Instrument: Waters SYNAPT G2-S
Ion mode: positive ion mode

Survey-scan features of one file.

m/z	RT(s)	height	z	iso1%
129.014	32	8.9e3	-	-
144.991	32	3.7e3	-	-
170.091	35	5.4e4	-	-
130.085	35	4.3e3	-	-
110.071	35	4.3e3	-	-
114.065	40	3.7e5	-	-
160.096	40	1.2e5	-	-
118.086	40	1.0e4	-	-
144.101	44	2.5e6	1	6
212.101	44	3.2e4	-	-
180.893	44	1.0e4	-	-
124.086	44	8.9e3	-	-
166.084	44	7.5e3	-	-
110.059	44	6.8e3	-	-
164.919	44	4.9e3	-	-
182.057	44	4.7e3	-	-
171.075	44	4.6e3	-	-
314.083	44	4.0e3	-	-
218.986	44	3.3e3	-	-
102.054	44	3.1e3	-	-
137.045	48	1.7e5	-	-
153.065	48	1.3e5	-	-
136.038	48	4.0e4	-	-
142.085	48	3.3e4	-	-
182.079	48	2.0e4	-	-
100.075	48	1.4e4	-	-
220.117	48	1.2e4	-	-
124.075	48	1.1e4	-	-
116.070	48	1.1e4	-	-
128.070	48	9.7e3	-	-
158.091	48	9.6e3	-	-
130.049	48	8.4e3	-	-
168.064	48	7.7e3	-	-
231.096	48	7.7e3	-	-
160.132	48	7.5e3	-	-
126.091	48	6.5e3	-	-
217.153	48	5.6e3	-	-
125.070	48	5.3e3	-	-
146.116	48	5.0e3	-	-
140.070	48	3.9e3	-	-
